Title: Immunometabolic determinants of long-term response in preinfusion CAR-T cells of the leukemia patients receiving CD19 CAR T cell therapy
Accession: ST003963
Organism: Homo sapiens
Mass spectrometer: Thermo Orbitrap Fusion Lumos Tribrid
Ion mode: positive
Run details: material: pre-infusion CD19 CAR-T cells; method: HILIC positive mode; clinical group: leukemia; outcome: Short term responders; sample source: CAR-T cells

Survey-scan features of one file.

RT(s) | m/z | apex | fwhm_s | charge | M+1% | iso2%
62 | 718.538 | 5.9e5 | 5 | 1 | 46 | -
62 | 84.285 | 5.6e5 | 3 | - | - | -
62 | 84.620 | 5.5e5 | 3 | - | - | -
62 | 790.538 | 5.2e5 | 3 | - | - | -
62 | 690.542 | 4.6e5 | 2 | - | - | -
62 | 764.521 | 4.3e5 | 3 | - | - | -
62 | 360.362 | 4.2e5 | 3 | - | - | -
62 | 158.972 | 3.7e5 | 3 | - | - | -
62 | 678.506 | 3.7e5 | 3 | - | - | -
62 | 98.984 | 3.4e5 | 6 | - | - | -
62 | 172.988 | 3.2e5 | 3 | - | - | -
62 | 90.066 | 3.0e5 | 3 | - | - | -
62 | 738.543 | 3.0e5 | 2 | - | - | -
62 | 445.288 | 2.7e5 | 2 | - | - | -
62 | 125.000 | 2.7e5 | 2 | - | - | -
62 | 575.503 | 2.7e5 | 2 | - | - | -
62 | 652.413 | 2.1e5 | 3 | - | - | -
63 | 664.455 | 4.4e5 | 8 | - | - | -
63 | 189.123 | 4.3e5 | 9 | - | - | -
63 | 636.423 | 8.6e5 | 5 | 1 | 42 | -
63 | 676.454 | 6.1e5 | 3 | - | - | -
63 | 368.352 | 4.9e5 | 3 | - | - | -
63 | 342.336 | 3.7e5 | 2 | - | - | -
63 | 476.306 | 2.6e5 | 2 | - | - | -
63 | 674.439 | 1.7e5 | 2 | - | - | -
64 | 622.408 | 4.4e5 | 8 | - | - | -
64 | 100.112 | 3.8e5 | 4 | - | - | -
65 | 184.206 | 5.6e5 | 5 | - | - | -
65 | 620.391 | 3.4e5 | 3 | - | - | -
65 | 146.154 | 2.4e5 | 5 | - | - | -
65 | 187.220 | 2.3e5 | 6 | - | - | -
65 | 358.368 | 9.5e5 | 4 | - | - | -
65 | 182.165 | 4.6e5 | 6 | - | - | -
65 | 103.086 | 2.7e5 | 5 | - | - | -
66 | 159.113 | 7.8e5 | 11 | - | - | -
66 | 488.300 | 6.8e5 | 6 | - | - | -
66 | 610.184 | 4.5e5 | 10 | - | - | -
66 | 330.337 | 3.7e5 | 4 | - | - | -
66 | 165.138 | 2.6e5 | 11 | - | - | -
66 | 200.201 | 8.1e5 | 5 | - | - | -
66 | 131.118 | 6.7e5 | 16 | - | - | -
66 | 392.246 | 4.2e5 | 7 | - | - | -
66 | 201.069 | 4.2e5 | 8 | - | - | -
66 | 78.175 | 3.9e5 | 9 | - | - | -
66 | 143.118 | 3.8e5 | 12 | - | - | -
66 | 87.044 | 3.3e5 | 3 | - | - | -
66 | 173.128 | 3.2e5 | 10 | - | - | -
66 | 200.061 | 3.1e5 | 7 | - | - | -
67 | 302.306 | 5.2e5 | 4 | - | - | -
67 | 369.347 | 4.8e5 | 4 | - | - | -
67 | 178.986 | 3.7e5 | 10 | - | - | -
67 | 128.071 | 3.1e5 | 4 | - | - | -
67 | 86.096 | 2.8e5 | 7 | - | - | -
67 | 201.123 | 2.8e5 | 11 | - | - | -
68 | 194.997 | 7.8e5 | 13 | - | - | -
68 | 129.066 | 2.8e5 | 8 | - | - | -
68 | 338.145 | 2.1e5 | 10 | - | - | -
68 | 124.087 | 1.0e6 | 2 | - | - | -
68 | 156.113 | 8.5e5 | 19 | - | - | -
68 | 372.243 | 7.6e5 | 8 | - | - | -
68 | 181.026 | 5.9e5 | 10 | - | - | -
68 | 397.963 | 4.5e5 | 10 | - | - | -
68 | 358.228 | 4.0e5 | 5 | - | - | -
68 | 608.389 | 3.9e5 | 10 | - | - | -
68 | 165.983 | 2.5e5 | 7 | - | - | -
68 | 157.097 | 2.4e5 | 12 | - | - | -
69 | 139.988 | 1.0e6 | 12 | - | - | -
69 | 165.991 | 9.2e5 | 13 | - | - | -
69 | 689.559 | 8.5e5 | 6 | 1 | 53 | -
69 | 209.013 | 8.3e5 | 7 | - | - | -
69 | 580.361 | 8.3e5 | 5 | 1 | 31 | -
69 | 209.138 | 7.6e5 | 5 | - | - | -
69 | 594.377 | 7.1e5 | 8 | - | - | -
69 | 239.149 | 6.2e5 | 16 | - | - | -
69 | 230.248 | 4.9e5 | 8 | - | - | -
69 | 344.228 | 4.8e5 | 10 | - | - | -
69 | 388.254 | 4.0e5 | 10 | - | - | -
69 | 283.175 | 3.9e5 | 6 | - | - | -
69 | 476.307 | 3.9e5 | 5 | - | - | -
69 | 277.191 | 3.6e5 | 5 | - | - | -
69 | 170.129 | 3.5e5 | 6 | - | - | -
69 | 426.358 | 3.2e5 | 7 | - | - | -
69 | 155.082 | 3.0e5 | 11 | - | - | -
69 | 101.107 | 2.9e5 | 12 | - | - | -
69 | 172.133 | 2.6e5 | 10 | - | - | -
69 | 358.243 | 2.1e5 | 5 | - | - | -
69 | 415.153 | 1.9e5 | 7 | - | - | -
69 | 118.086 | 9.1e5 | 16 | - | - | -
69 | 228.020 | 7.9e5 | 10 | - | - | -
69 | 152.047 | 6.0e5 | 12 | - | - | -
69 | 218.211 | 5.6e5 | 6 | - | - | -
69 | 400.342 | 4.6e5 | 7 | - | - | -
69 | 432.280 | 4.5e5 | 8 | - | - | -
69 | 167.986 | 4.5e5 | 8 | - | - | -
69 | 187.108 | 4.2e5 | 11 | - | - | -
69 | 177.139 | 3.5e5 | 16 | - | - | -
69 | 538.163 | 3.2e5 | 11 | - | - | -
69 | 254.018 | 2.9e5 | 11 | - | - | -
69 | 104.071 | 2.3e5 | 11 | - | - | -
70 | 197.128 | 3.6e5 | 14 | - | - | -
70 | 112.076 | 2.9e5 | 5 | - | - | -
70 | 666.434 | 2.9e5 | 4 | - | - | -
70 | 110.060 | 2.7e5 | 14 | - | - | -
70 | 180.102 | 2.5e5 | 12 | - | - | -
70 | 355.284 | 1.9e5 | 3 | - | - | -
70 | 87.092 | 4.4e5 | 32 | - | - | -
70 | 445.238 | 3.8e5 | 6 | - | - | -
70 | 182.081 | 2.2e5 | 12 | - | - | -
70 | 117.102 | 1.8e5 | 10 | - | - | -
70 | 167.107 | 1.7e5 | 56 | - | - | -
71 | 364.142 | 9.8e5 | 8 | - | - | -
71 | 522.356 | 8.0e5 | 4 | - | - | -
71 | 346.132 | 7.9e5 | 12 | - | - | -
71 | 96.044 | 3.9e5 | 18 | - | - | -
71 | 312.156 | 3.5e5 | 7 | - | - | -
71 | 137.065 | 3.5e5 | 8 | - | - | -
71 | 268.104 | 3.3e5 | 10 | - | - | -
71 | 184.002 | 3.2e5 | 9 | - | - | -
71 | 141.066 | 3.0e5 | 26 | - | - | -
71 | 137.107 | 2.6e5 | 10 | - | - | -
71 | 131.081 | 2.6e5 | 8 | - | - | -
71 | 159.157 | 2.4e5 | 7 | - | - | -
71 | 121.084 | 1.8e5 | 4 | - | - | -
71 | 183.102 | 1.8e5 | 76 | - | - | -
71 | 87.044 | 1.7e5 | 10 | - | - | -
71 | 140.107 | 1.6e5 | 9 | - | - | -
71 | 182.998 | 1.5e5 | 7 | - | - | -
71 | 283.154 | 1.5e5 | 5 | - | - | -
72 | 124.052 | 7.9e5 | 28 | - | - | -
72 | 290.105 | 3.4e5 | 7 | - | - | -
72 | 123.092 | 3.3e5 | 12 | - | - | -
72 | 224.176 | 2.9e5 | 34 | - | - | -
72 | 128.071 | 2.1e5 | 20 | - | - | -
72 | 152.107 | 2.1e5 | 8 | - | - | -
72 | 480.345 | 2.1e5 | 4 | - | - | -
72 | 270.145 | 2.0e5 | 12 | - | - | -
72 | 188.128 | 1.4e5 | 5 | - | - | -
72 | 188.093 | 8.7e5 | 14 | - | - | -
72 | 496.340 | 8.5e5 | 4 | 1 | 24 | -
72 | 154.086 | 2.5e5 | 8 | - | - | -
72 | 153.139 | 2.3e5 | 9 | - | - | -
72 | 282.279 | 2.3e5 | 11 | - | - | -
72 | 208.999 | 2.0e5 | 6 | - | - | -
72 | 196.145 | 1.8e5 | 7 | - | - | -
72 | 137.071 | 1.8e5 | 14 | - | - | -
72 | 142.123 | 1.6e5 | 11 | - | - | -
72 | 72.081 | 1.5e5 | 45 | - | - | -
72 | 168.113 | 1.2e5 | 4 | - | - | -
73 | 338.342 | 3.9e5 | 122 | - | - | -
73 | 136.112 | 3.4e5 | 65 | - | - | -
73 | 265.163 | 2.9e5 | 115 | - | - | -
73 | 212.128 | 2.4e5 | 24 | - | - | -
73 | 266.106 | 2.4e5 | 7 | - | - | -
73 | 272.095 | 2.3e5 | 2 | - | - | -
73 | 193.007 | 2.1e5 | 5 | - | - | -
73 | 336.326 | 2.1e5 | 6 | - | - | -
73 | 135.080 | 1.6e5 | 12 | - | - | -
73 | 198.053 | 1.5e5 | 5 | - | - | -
73 | 98.984 | 1.3e5 | 5 | - | - | -
73 | 111.044 | 1.0e5 | 4 | - | - | -
73 | 130.086 | 4.6e5 | 5 | - | - | -
73 | 154.098 | 4.1e5 | 5 | - | - | -
73 | 116.071 | 3.9e5 | 23 | - | - | -
73 | 193.108 | 1.4e5 | 4 | - | - | -
73 | 75.093 | 1.4e5 | 8 | - | - | -
74 | 102.091 | 4.3e5 | 120 | - | - | -
74 | 141.102 | 1.9e5 | 2 | - | - | -
74 | 212.991 | 1.5e5 | 6 | - | - | -
74 | 193.122 | 1.3e5 | 12 | - | - | -
74 | 126.136 | 1.2e5 | 10 | - | - | -
74 | 161.096 | 1.2e5 | 15 | - | - | -
74 | 217.105 | 1.1e5 | 5 | - | - | -
74 | 376.233 | 9.8e4 | 13 | - | - | -
75 | 152.082 | 2.1e5 | 16 | - | - | -
75 | 150.091 | 1.9e5 | 83 | - | - | -
75 | 139.050 | 1.8e5 | 3 | - | - | -
75 | 354.337 | 1.6e5 | 12 | - | - | -
75 | 263.095 | 1.3e5 | 4 | - | - | -
75 | 83.049 | 1.6e5 | 89 | - | - | -
75 | 182.093 | 8.9e4 | 7 | - | - | -
76 | 80.049 | 7.9e5 | 8 | - | - | -
76 | 222.149 | 3.6e5 | 135 | - | - | -
76 | 276.196 | 2.4e5 | 13 | - | - | -
76 | 250.144 | 1.8e5 | 74 | - | - | -
76 | 164.107 | 1.2e5 | 27 | - | - | -
76 | 272.149 | 9.2e4 | 31 | - | - | -
76 | 352.321 | 3.9e5 | 111 | - | - | -
76 | 108.081 | 3.3e5 | 22 | - | - | -
76 | 234.149 | 1.6e5 | 2 | - | - | -
76 | 204.138 | 1.6e5 | 9 | - | - | -
76 | 188.103 | 1.5e5 | 5 | - | - | -
76 | 334.186 | 1.3e5 | 4 | - | - | -
76 | 253.143 | 1.3e5 | 26 | - | - | -
76 | 256.176 | 1.1e5 | 8 | - | - | -
76 | 214.108 | 1.1e5 | 6 | - | - | -
76 | 195.102 | 1.1e5 | 49 | - | - | -
76 | 288.181 | 1.0e5 | 4 | - | - | -
76 | 386.124 | 9.4e4 | 20 | - | - | -
76 | 330.264 | 9.0e4 | 4 | - | - | -
76 | 178.072 | 8.8e4 | 4 | - | - | -
